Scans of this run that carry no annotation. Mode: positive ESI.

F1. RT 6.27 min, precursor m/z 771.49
771.49 100, 99.55 40, 674.77 36, 691.71 34, 687.76 32, 482.85 31, 441.84 31, 616.75 28
651.75 27, 135.12 26, 730.71 26, 609.08 25, 768.34 25, 707.68 24

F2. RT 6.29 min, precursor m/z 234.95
234.96 100, 200.95 74, 216.94 59, 187.08 45, 157.93 44, 224.09 44, 196.93 43, 209.43 43
191.94 42, 201.97 38, 230.93 38, 223.92 36, 171.30 35, 225.53 35

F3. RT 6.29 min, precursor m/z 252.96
216.94 100, 239.94 69, 234.95 53, 198.93 52, 199.92 48, 241.94 40, 125.34 37, 102.18 33
215.44 33, 217.93 33, 222.95 33, 230.93 33, 188.58 33, 215.87 33

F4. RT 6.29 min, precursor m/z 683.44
683.44 100, 566.08 39, 591.79 39, 500.78 31, 588.74 29, 618.71 29, 560.10 28, 370.85 27
195.70 26, 571.17 26, 613.08 25, 587.75 23, 488.30 22, 506.82 21

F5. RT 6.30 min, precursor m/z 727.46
727.46 100, 508.78 39, 666.38 36, 489.75 34, 531.18 31, 718.94 29, 635.29 27, 266.27 25
604.73 25, 683.17 24, 610.75 24, 416.80 23, 262.10 22, 505.74 21

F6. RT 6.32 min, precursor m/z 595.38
595.39 100, 378.11 52, 534.75 52, 498.77 51, 593.35 51, 380.87 49, 503.81 46, 536.50 46
574.85 44, 546.97 42, 339.30 39, 546.77 39, 336.91 38, 478.17 38

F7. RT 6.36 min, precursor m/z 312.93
276.91 100, 294.92 63, 312.94 62, 296.92 56, 289.64 53, 269.93 51, 258.90 50, 218.87 48
302.41 46, 214.92 44, 270.89 43, 223.63 42, 240.91 42, 261.77 42

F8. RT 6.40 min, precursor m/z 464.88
463.30 100, 406.18 38, 418.85 35, 417.50 34, 358.89 33, 430.83 32, 407.53 31, 331.38 30
361.32 30, 379.89 30, 368.87 29, 443.12 29, 365.37 27, 383.84 26

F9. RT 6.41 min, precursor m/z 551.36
551.36 100, 287.17 25, 505.82 24, 410.36 22, 526.28 21, 454.80 20, 293.55 19, 299.91 19
464.26 19, 467.80 19, 297.91 19, 494.80 19, 509.44 19, 513.79 18

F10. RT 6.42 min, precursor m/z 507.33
507.33 100, 475.83 36, 460.49 35, 507.44 32, 400.83 32, 422.13 31, 459.82 31, 402.90 30
324.81 29, 154.13 28, 365.14 28, 433.85 27, 489.12 27, 401.17 26

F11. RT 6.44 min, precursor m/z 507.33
507.33 100, 417.82 43, 200.29 41, 433.36 39, 456.85 39, 433.50 38, 406.20 37, 277.10 34
483.99 33, 414.87 32, 438.87 32, 420.36 31, 439.32 31, 136.06 30

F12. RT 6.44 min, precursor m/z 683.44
683.44 100, 511.32 44, 622.78 40, 576.21 35, 342.01 32, 659.13 31, 596.29 30, 624.73 30
623.00 27, 637.08 27, 659.06 27, 680.46 26, 568.72 25, 350.90 24

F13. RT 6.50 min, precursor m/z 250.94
198.93 100, 216.94 93, 197.94 73, 192.44 68, 235.94 67, 191.94 61, 232.93 61, 239.94 60
200.95 59, 212.93 58, 96.78 57, 194.44 57, 249.24 57, 192.94 56

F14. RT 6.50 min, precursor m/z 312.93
312.93 100, 276.91 78, 294.92 65, 250.94 50, 288.03 50, 214.92 48, 263.07 47, 263.87 47
236.86 46, 299.90 46, 253.10 44, 295.22 43, 258.93 42, 174.90 42

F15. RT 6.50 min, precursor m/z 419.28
419.27 100, 329.89 32, 283.41 29, 360.90 29, 330.84 27, 379.84 27, 265.86 27, 315.88 27
318.04 27, 361.34 27, 417.18 26, 417.27 26, 251.91 24, 389.51 24

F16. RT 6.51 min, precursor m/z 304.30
304.30 100, 265.60 62, 291.92 56, 289.59 52, 263.56 51, 231.88 48, 252.51 48, 300.41 47
254.92 46, 251.92 45, 279.93 45, 286.42 44, 212.65 43, 212.93 41

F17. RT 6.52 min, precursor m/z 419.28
419.28 100, 369.39 39, 398.36 38, 389.85 36, 390.35 36, 387.95 36, 419.18 34, 380.86 33
328.39 32, 332.85 31, 339.24 31, 372.88 31, 381.86 31, 386.85 31

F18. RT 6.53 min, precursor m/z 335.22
294.91 100, 335.22 79, 312.93 76, 253.90 57, 225.75 56, 276.91 55, 299.94 54, 277.91 48
333.08 48, 290.96 42, 331.38 42, 248.07 42, 290.89 42, 310.90 41

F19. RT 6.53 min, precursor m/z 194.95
174.98 100, 116.93 94, 174.58 69, 183.09 63, 183.95 63, 179.97 62, 147.93 60, 194.91 59
134.95 58, 150.09 57, 142.60 55, 171.99 52, 179.99 52, 194.99 52

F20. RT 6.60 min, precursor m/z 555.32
379.27 100, 555.31 89, 533.14 50, 229.07 47, 462.94 44, 221.41 43, 209.74 41, 428.87 40
430.78 39, 490.85 39, 552.36 39, 555.42 38, 553.37 37, 456.81 33

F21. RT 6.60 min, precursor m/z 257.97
234.95 100, 252.96 76, 235.95 75, 140.92 74, 234.97 72, 250.94 62, 198.92 61, 216.93 57
214.92 55, 232.43 53, 198.94 52, 256.27 50, 213.07 47, 164.96 46

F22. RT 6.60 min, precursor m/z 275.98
234.95 100, 198.93 79, 216.94 51, 236.95 34, 214.92 30, 180.95 27, 232.93 25, 159.11 19
149.02 19, 253.91 19, 194.91 18, 119.08 18, 134.94 18, 215.15 17

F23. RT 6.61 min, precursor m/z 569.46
569.44 100, 456.83 48, 419.83 47, 524.80 42, 520.43 41, 479.94 40, 481.34 34, 514.29 34
249.94 31, 364.73 31, 436.79 31, 483.49 31, 527.83 31, 523.15 30

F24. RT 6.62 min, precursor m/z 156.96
145.49 100, 106.99 89, 116.98 71, 133.98 65, 134.97 59, 128.01 56, 143.98 51, 152.95 45
115.97 43, 125.00 43, 135.94 41, 157.08 37, 117.94 36, 124.98 32

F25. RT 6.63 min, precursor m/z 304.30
304.30 100, 242.93 99, 299.91 69, 237.93 66, 246.91 64, 266.94 62, 200.93 61, 288.19 61
168.93 60, 206.40 58, 274.06 58, 291.90 57, 206.89 54, 212.24 52

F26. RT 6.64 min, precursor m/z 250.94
234.95 100, 216.94 51, 198.93 27, 221.93 26, 235.07 26, 206.44 25, 155.92 25, 164.93 25
194.91 25, 187.93 24, 201.45 24, 240.93 24, 227.95 23, 191.94 22

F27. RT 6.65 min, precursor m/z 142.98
121.97 100, 132.49 61, 142.99 57, 112.95 44, 94.94 42, 103.95 42, 131.96 42, 96.01 38
102.02 17

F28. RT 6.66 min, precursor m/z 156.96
136.99 100, 120.94 95, 97.96 89, 106.99 85, 133.98 82, 124.98 80, 128.95 79, 135.98 72
116.98 71, 142.98 62, 117.96 61, 118.04 28, 116.51 23, 132.99 16

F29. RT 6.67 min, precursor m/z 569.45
569.45 100, 569.48 47, 116.07 42, 441.81 37, 277.41 36, 569.54 35, 525.77 32, 567.92 31
450.87 30, 513.38 30, 352.29 29, 457.80 29, 472.67 28, 550.78 28

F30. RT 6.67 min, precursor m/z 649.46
649.46 100, 528.76 51, 529.28 46, 546.43 43, 635.06 41, 555.78 40, 597.27 40, 468.82 39
570.79 39, 388.13 34, 558.78 34, 572.81 34, 649.30 34, 542.29 33

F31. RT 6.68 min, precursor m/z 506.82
505.23 100, 329.94 90, 109.10 86, 454.29 84, 302.89 83, 485.31 79, 358.23 75, 461.41 75
435.84 73, 314.54 71, 398.84 70, 441.77 68, 233.08 67, 378.36 65

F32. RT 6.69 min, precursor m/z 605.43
605.42 100, 568.77 50, 463.77 40, 304.96 39, 523.76 36, 509.26 31, 566.75 30, 603.40 30
369.86 29, 475.32 29, 526.80 29, 426.47 28, 508.80 28, 330.85 27

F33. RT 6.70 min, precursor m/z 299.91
194.91 100, 257.24 98, 212.92 90, 285.03 69, 259.91 64, 275.26 63, 225.38 62, 268.26 62
283.93 59, 233.94 55, 227.50 53, 186.40 52, 259.01 51, 247.87 49

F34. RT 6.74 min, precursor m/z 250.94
234.95 100, 216.94 41, 183.44 33, 220.94 32, 230.94 32, 164.86 32, 212.96 32, 149.10 29
212.92 28, 134.94 27, 182.94 27, 231.96 27, 121.53 26, 208.43 26

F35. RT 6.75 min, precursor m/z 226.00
184.97 100, 174.98 39, 214.47 36, 208.98 33, 195.10 32, 194.47 32, 155.95 30, 161.98 30
184.18 30, 200.95 30, 160.99 29, 155.58 28, 182.90 28, 142.98 27

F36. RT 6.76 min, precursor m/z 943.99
944.01 100, 716.30 36, 844.85 32, 765.73 29, 823.88 21, 826.92 18, 941.24 15, 807.99 14
164.98 4

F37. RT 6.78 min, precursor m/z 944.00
943.99 100, 599.74 42, 763.71 40, 779.81 40, 706.22 36, 618.17 35, 844.62 30, 909.58 30
829.75 28, 648.75 25, 877.57 25, 714.82 22, 760.89 22, 882.67 22

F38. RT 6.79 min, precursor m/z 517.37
517.37 100, 391.86 65, 442.49 62, 401.18 55, 449.79 55, 158.93 49, 165.06 49, 245.07 48
495.83 48, 408.02 44, 434.90 42, 248.95 41, 454.93 41, 510.86 41

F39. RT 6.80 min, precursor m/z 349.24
349.24 100, 329.89 14, 349.17 9, 216.89 8, 298.90 8, 290.18 8, 233.08 8, 188.08 8
335.90 8, 273.33 7, 211.07 7, 309.23 7, 316.56 7, 326.55 7

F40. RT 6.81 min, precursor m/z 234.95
216.93 100, 203.10 96, 214.91 70, 191.93 69, 210.45 57, 173.93 56, 182.41 54, 221.93 52
203.94 50, 226.92 50, 125.94 49, 133.45 49, 187.45 49, 185.44 48

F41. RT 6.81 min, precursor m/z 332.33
240.27 100, 299.90 98, 332.33 65, 311.95 59, 309.41 57, 270.89 53, 270.59 51, 291.89 48
332.69 46, 276.91 43, 279.91 42, 290.90 41, 286.89 40, 332.22 39

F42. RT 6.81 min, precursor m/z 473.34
473.35 100, 422.84 43, 408.84 39, 310.91 37, 426.19 33, 473.28 33, 356.84 31, 389.35 30
379.82 29, 446.80 29, 397.27 28, 471.36 28, 227.88 27, 381.51 27

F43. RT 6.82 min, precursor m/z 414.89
368.90 100, 325.37 56, 177.10 55, 317.86 52, 320.88 52, 348.86 50, 309.90 48, 366.01 47
415.28 46, 299.50 45, 337.54 44, 284.87 43, 349.18 43, 394.88 43

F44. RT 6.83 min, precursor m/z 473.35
473.34 100, 369.14 77, 176.76 50, 365.16 49, 293.63 48, 300.93 48, 419.83 45, 417.03 44
469.21 44, 473.42 44, 376.02 43, 122.06 42, 316.89 42, 190.58 41

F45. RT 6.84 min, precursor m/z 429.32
429.32 100, 327.89 43, 339.54 40, 361.39 38, 392.38 38, 364.90 37, 395.59 37, 411.51 36
420.82 36, 115.05 36, 401.35 34, 367.14 34, 358.88 29, 398.84 29

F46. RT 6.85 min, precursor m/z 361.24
361.24 100, 359.16 20, 290.86 18, 322.52 18, 361.29 18, 308.91 17, 281.39 17, 321.37 17
294.74 17, 212.92 16, 269.86 16, 351.40 16, 251.91 15, 302.91 15

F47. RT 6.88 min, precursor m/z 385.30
385.29 100, 343.55 50, 360.87 46, 310.02 45, 338.90 45, 300.40 43, 182.06 41, 185.41 41
242.92 38, 314.89 38, 341.22 38, 263.88 38, 284.96 38, 316.86 38

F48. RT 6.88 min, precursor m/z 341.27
341.27 100, 287.55 38, 334.89 38, 212.50 34, 204.89 33, 286.36 33, 246.95 32, 266.89 32
311.89 32, 218.90 31, 281.89 29, 320.89 29, 167.00 28, 269.91 27

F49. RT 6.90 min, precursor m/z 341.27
341.27 100, 289.90 22, 312.88 21, 284.91 19, 285.23 19, 299.91 17, 202.81 17, 293.41 16
306.91 16, 280.89 16, 268.40 16, 165.12 15, 239.94 15, 271.05 15

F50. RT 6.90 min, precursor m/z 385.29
385.29 100, 332.85 47, 321.84 44, 380.90 44, 142.95 41, 300.89 41, 318.90 41, 385.22 41
234.87 40, 314.89 39, 282.89 37, 137.82 36, 256.89 36, 383.33 36

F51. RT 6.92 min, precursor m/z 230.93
173.93 100, 174.43 57, 216.12 57, 205.94 51, 211.43 50, 198.90 49, 200.95 48, 191.94 47
199.43 47, 208.43 46, 149.91 45, 207.11 45, 120.00 44, 192.94 43

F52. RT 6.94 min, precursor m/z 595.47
595.46 100, 572.30 40, 190.95 37, 509.77 32, 518.80 27, 124.09 27, 135.08 26, 547.23 25
559.79 25, 367.86 24, 532.78 24, 528.80 23, 595.56 23, 558.29 22

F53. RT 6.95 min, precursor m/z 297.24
297.24 100, 232.93 96, 230.92 82, 214.92 66, 250.94 64, 130.58 58, 283.40 58, 257.12 57
266.26 56, 276.94 55, 158.93 50, 212.92 50, 232.96 50, 215.89 48

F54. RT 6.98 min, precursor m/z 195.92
174.97 100, 156.96 54, 158.00 39, 116.93 27, 175.97 25, 164.07 23, 167.07 23, 174.49 22
133.98 22, 161.12 22, 175.03 22, 108.93 21, 155.46 20, 170.97 20

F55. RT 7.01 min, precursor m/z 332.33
332.33 100, 301.42 50, 322.89 50, 289.18 47, 297.89 47, 306.85 46, 262.40 44, 288.92 43
312.42 43, 281.89 42, 255.91 38, 299.90 36, 319.66 34, 158.93 33

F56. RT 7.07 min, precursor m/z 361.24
308.79 100, 305.86 95, 339.87 69, 339.60 63, 361.24 63, 361.28 62, 250.94 61, 261.41 60
246.37 57, 262.92 57, 299.90 57, 329.88 56, 338.90 56, 340.86 56

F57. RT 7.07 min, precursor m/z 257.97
252.95 100, 257.97 80, 230.94 63, 236.94 63, 226.91 62, 234.94 61, 219.91 59, 236.93 53
255.00 53, 256.30 53, 206.88 51, 214.91 49, 212.92 48, 216.93 48

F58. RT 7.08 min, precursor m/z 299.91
258.93 100, 155.25 62, 236.43 61, 255.86 57, 267.92 53, 274.92 53, 214.92 52, 271.11 50
270.92 49, 212.93 47, 289.07 47, 232.93 46, 257.26 46, 276.27 46

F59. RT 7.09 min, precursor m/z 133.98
116.93 100, 97.96 65, 114.42 54, 108.08 52, 106.96 43

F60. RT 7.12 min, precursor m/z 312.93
312.93 100, 294.91 84, 282.35 66, 136.62 65, 276.90 64, 269.90 58, 185.90 56, 241.45 54
289.39 52, 300.91 52, 252.91 51, 276.93 51, 194.91 48, 302.41 47

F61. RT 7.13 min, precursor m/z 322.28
322.27 100, 290.90 58, 259.17 45, 241.95 43, 291.40 43, 288.90 42, 277.11 41, 253.92 39
268.42 39, 280.91 39, 238.97 39, 293.90 39, 109.06 38, 137.05 38

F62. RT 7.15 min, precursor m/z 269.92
212.92 100, 142.97 56, 182.93 56, 256.42 55, 184.95 52, 257.10 52, 209.93 48, 180.00 47
248.95 46, 154.46 45, 200.95 43, 270.11 41, 206.90 39, 155.04 34

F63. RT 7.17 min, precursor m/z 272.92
234.95 100, 232.93 85, 250.93 77, 230.94 72, 174.98 70, 198.93 66, 254.93 65, 249.92 52
172.94 51, 171.98 50, 251.90 50, 231.43 49, 184.90 48, 194.91 48

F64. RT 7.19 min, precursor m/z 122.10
122.10 100, 106.06 37, 102.01 34, 107.07 27

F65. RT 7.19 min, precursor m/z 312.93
312.93 100, 250.93 63, 272.89 42, 292.41 38, 294.92 38, 191.94 37, 250.88 37, 291.99 37
303.90 37, 294.39 36, 134.96 35, 177.05 35, 139.12 34, 251.43 34

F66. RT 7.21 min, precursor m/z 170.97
134.94 100, 130.01 77, 152.95 68, 145.97 51, 146.00 49, 158.59 45, 116.93 43, 148.54 42
127.99 35, 113.94 34, 136.30 16, 160.58 10

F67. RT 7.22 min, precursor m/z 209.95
184.96 100, 157.89 41, 110.98 32, 148.94 31, 186.46 31, 194.09 30, 199.61 28, 123.12 28
166.95 28, 168.58 28, 193.96 28, 203.95 27, 165.96 26, 121.44 24

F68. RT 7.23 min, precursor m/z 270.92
212.92 100, 251.92 76, 257.05 58, 164.92 57, 250.94 57, 230.93 55, 176.95 54, 204.87 54
214.92 53, 232.93 49, 228.96 44, 226.92 41, 265.45 41, 271.20 41

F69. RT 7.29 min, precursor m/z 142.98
131.96 100, 121.96 84, 103.97 48, 121.99 36, 101.95 33

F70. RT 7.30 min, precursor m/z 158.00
133.98 100, 151.99 53, 126.59 43, 106.99 40, 116.51 40, 114.94 39, 134.94 37, 142.99 37
152.95 37, 134.56 36, 98.96 35, 124.97 34, 118.93 31, 134.48 26

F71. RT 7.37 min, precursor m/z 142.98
121.97 100, 124.97 88, 103.11 36, 131.96 36, 132.96 36, 140.95 31, 103.96 31, 133.98 7

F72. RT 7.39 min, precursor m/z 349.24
349.24 100, 266.95 24, 252.87 18, 300.86 18, 316.99 18, 193.36 17, 299.90 17, 186.93 16
224.15 16, 243.86 16, 192.34 16, 293.89 16, 349.30 15, 238.88 15

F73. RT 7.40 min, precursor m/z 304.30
304.30 100, 281.91 82, 242.91 66, 292.90 65, 269.91 64, 302.24 55, 268.92 51, 166.04 49
263.91 49, 275.06 49, 264.89 48, 203.10 47, 213.48 47, 138.94 46

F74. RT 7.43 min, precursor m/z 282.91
260.91 100, 252.91 68, 261.92 65, 248.66 60, 261.95 60, 139.89 58, 196.51 57, 262.02 57
121.06 56, 206.43 55, 264.13 54, 253.91 53, 205.29 51, 233.90 51

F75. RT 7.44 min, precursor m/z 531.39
531.39 100, 418.12 45, 513.45 42, 506.82 40, 457.81 36, 340.19 32, 300.25 30, 476.98 30
488.80 29, 474.34 25, 508.80 24, 338.88 23, 531.13 23, 426.83 23

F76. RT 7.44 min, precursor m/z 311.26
311.25 100, 295.92 77, 294.92 55, 288.24 51, 227.87 48, 252.92 48, 270.43 46, 264.85 45
301.89 42, 295.07 41, 308.90 41, 286.93 40, 236.40 39, 266.89 39

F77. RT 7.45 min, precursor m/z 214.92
141.95 100, 182.94 78, 195.91 77, 212.42 76, 172.97 73, 196.46 70, 213.15 70, 155.92 68
166.47 65, 203.13 64, 130.01 61, 193.95 59, 200.94 59, 156.07 55

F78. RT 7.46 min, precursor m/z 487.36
428.85 100, 487.35 89, 464.88 69, 374.82 62, 351.87 56, 485.33 54, 474.33 53, 273.85 50
462.87 50, 456.87 50, 463.84 50, 233.68 47, 371.88 47, 428.89 44

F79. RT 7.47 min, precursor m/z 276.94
234.95 100, 230.93 30, 236.95 29, 180.95 28, 247.95 26, 252.43 24, 195.92 23, 181.96 20
252.97 20, 263.93 20, 254.12 19, 198.96 19, 256.98 19, 257.97 19

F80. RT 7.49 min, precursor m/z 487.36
464.88 100, 428.86 65, 487.35 60, 446.86 49, 374.82 44, 424.19 37, 371.15 34, 448.33 33
431.14 33, 447.86 33, 240.94 32, 410.86 30, 465.82 29, 320.16 28

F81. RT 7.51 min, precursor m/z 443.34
443.34 100, 288.17 33, 395.78 31, 122.11 31, 353.86 31, 419.85 31, 412.34 28, 279.91 28
253.36 27, 394.71 25, 178.12 24, 359.88 24, 303.90 23, 352.89 23

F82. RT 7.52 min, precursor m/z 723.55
721.48 100, 548.43 46, 618.23 40, 608.82 37, 466.87 35, 667.68 35, 723.49 35, 505.30 34
531.46 33, 661.05 32, 721.53 31, 463.80 30, 470.83 28, 569.72 26

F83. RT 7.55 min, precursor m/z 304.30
304.30 100, 243.90 32, 261.91 28, 258.91 27, 302.21 26, 245.89 23, 250.94 23, 288.87 23
257.40 22, 284.93 21, 281.44 20, 268.91 19, 263.91 19, 212.92 18

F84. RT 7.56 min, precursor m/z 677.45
677.45 100, 311.87 30, 448.31 29, 514.25 29, 444.98 23, 508.75 22, 677.49 22, 492.75 21
503.28 20, 587.85 20, 513.24 19, 545.76 18, 675.44 17, 587.51 17

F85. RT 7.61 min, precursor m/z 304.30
304.30 100, 279.06 54, 278.26 43, 251.14 41, 231.91 40, 302.53 39, 133.76 38, 283.08 38
234.93 37, 245.90 37, 166.03 36, 191.90 35, 233.91 35, 265.90 35

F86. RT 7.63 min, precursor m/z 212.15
184.96 100, 142.99 64, 170.97 58, 133.98 55, 207.14 53, 171.62 52, 172.98 49, 175.96 47
131.03 46, 153.95 45, 205.45 45, 97.72 43, 97.96 41, 155.46 41

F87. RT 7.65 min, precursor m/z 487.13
487.14 100, 402.19 41, 417.83 38, 190.09 37, 448.88 35, 451.63 35, 464.87 34, 314.85 34
321.92 32, 342.86 32, 350.39 31, 383.15 30, 430.03 29, 443.09 29

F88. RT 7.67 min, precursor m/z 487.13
446.86 100, 487.13 89, 464.87 53, 428.85 42, 377.36 38, 426.82 38, 433.33 38, 442.81 37
397.87 36, 330.39 34, 389.86 33, 319.22 32, 250.15 32, 350.88 32

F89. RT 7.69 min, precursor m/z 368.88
366.88 100, 319.89 89, 319.02 83, 335.06 81, 314.85 78, 341.54 76, 352.01 76, 261.41 75
288.92 75, 300.53 75, 276.92 73, 195.92 71, 230.04 71, 255.86 70

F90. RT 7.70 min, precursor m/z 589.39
589.39 100, 254.18 51, 494.83 46, 504.85 43, 522.96 40, 476.83 39, 262.93 38, 407.60 38
350.84 35, 355.08 34, 450.80 33, 514.84 32, 191.89 31, 484.81 29

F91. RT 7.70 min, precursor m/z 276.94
216.94 100, 234.95 93, 180.95 75, 239.46 44, 252.96 42, 247.42 40, 257.24 40, 274.95 40
184.82 38, 207.39 37, 212.91 34, 270.94 34, 236.94 32, 243.15 32

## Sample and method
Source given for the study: Montastraea annularis
Acquired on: maXis
Method: maXis
Data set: M annularis microbial community isolates
